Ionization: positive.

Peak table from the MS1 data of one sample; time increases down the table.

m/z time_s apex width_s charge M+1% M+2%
223.984 695 1.2e1 10 - - -
178.984 695 1.1e1 10 - - -
161.970 695 7.1e0 5 - - -
101.070 696 2.8e1 23 - - -
102.090 696 8.0e0 7 - - -
297.078 697 1.9e1 19 - - -
109.967 697 1.4e1 16 - - -
153.954 697 1.2e1 10 - - -
335.271 697 7.1e0 14 - - -
201.981 697 7.1e0 6 - - -
124.960 698 1.3e1 4 - - -
183.922 698 1.2e1 8 - - -
182.960 699 3.1e1 24 - - -
111.969 699 1.2e1 20 - - -
267.885 699 1.0e1 4 - - -
118.956 699 9.2e0 11 - - -
100.385 699 5.4e0 6 - - -
189.924 700 1.7e1 13 - - -
119.954 700 1.1e1 6 - - -
171.147 700 8.1e0 10 - - -
110.012 700 5.1e0 6 - - -
201.975 700 3.4e0 7 - - -
128.951 701 1.6e1 11 - - -
252.857 701 1.1e1 5 - - -
157.999 701 9.3e0 4 - - -
284.909 703 9.1e0 5 - - -
392.278 703 5.1e0 9 - - -
109.509 704 4.1e0 10 - - -
147.936 705 2.3e1 9 - - -
184.922 705 1.7e1 13 - - -
108.517 705 1.3e1 20 - - -
144.990 705 8.1e0 7 - - -
100.820 705 5.1e0 6 - - -
178.990 706 1.1e1 21 - - -
100.961 707 2.9e1 13 - - -
133.929 707 1.0e1 16 - - -
111.519 708 2.5e1 15 - - -
149.933 708 2.2e1 14 - - -
118.963 708 1.1e1 6 - - -
106.907 708 8.7e0 14 - - -
108.902 708 7.1e0 6 - - -
245.877 709 2.9e1 12 - - -
161.968 709 9.1e0 10 - - -
100.420 709 8.6e0 6 - - -
186.923 710 1.7e1 16 - - -
156.988 710 1.5e1 7 - - -
108.962 710 1.0e1 5 - - -
100.362 710 8.8e0 8 - - -
297.086 711 1.4e1 17 - - -
109.514 711 8.1e0 8 - - -
108.513 713 1.8e1 16 - - -
102.092 713 8.1e0 18 - - -
147.946 714 2.4e1 11 - - -
100.930 715 9.6e0 8 - - -
367.797 715 6.1e0 4 - - -
142.991 716 2.9e1 15 - - -
154.966 716 2.7e1 38 - - -
114.961 716 2.1e1 9 - - -
153.956 716 1.5e1 22 - - -
254.855 716 9.7e0 10 - - -
256.917 716 7.1e0 21 - - -
101.093 717 7.1e0 7 - - -
245.880 718 2.5e1 7 - - -
140.948 718 2.4e1 6 - - -
184.925 718 1.9e1 9 - - -
284.904 718 1.4e1 4 - - -
153.124 718 1.3e1 65 - - -
159.967 718 9.1e0 19 - - -
223.985 719 1.1e1 7 - - -
126.970 719 6.7e0 7 - - -
102.957 719 6.2e0 10 - - -
572.425 720 3.3e1 10 1 45 -
111.970 720 1.2e1 8 - - -
146.954 720 8.1e0 10 - - -
250.856 721 2.0e1 10 - - -
125.966 721 1.0e1 21 - - -
147.936 722 3.0e1 5 - - -
102.505 722 1.7e1 5 - - -
468.363 723 1.0e1 5 - - -
223.067 723 8.1e0 8 - - -
140.950 724 2.5e1 13 - - -
181.928 724 1.5e1 6 - - -
102.508 724 1.3e1 6 - - -
124.959 724 1.1e1 14 - - -
424.345 724 9.1e0 13 - - -
396.323 725 3.1e1 7 - - -
135.969 725 2.3e1 33 - - -
250.861 725 1.9e1 30 - - -
126.963 725 7.8e0 9 - - -
241.883 726 3.2e1 30 - - -
149.020 726 1.2e1 7 - - -
159.959 726 5.7e0 10 - - -
187.925 727 2.2e1 7 - - -
154.969 727 2.1e1 10 - - -
295.880 727 1.2e1 35 - - -
128.028 727 1.1e1 31 - - -
153.960 728 2.5e1 10 - - -
313.903 728 1.6e1 17 - - -
189.930 728 9.5e0 13 - - -
223.987 730 1.2e1 7 - - -
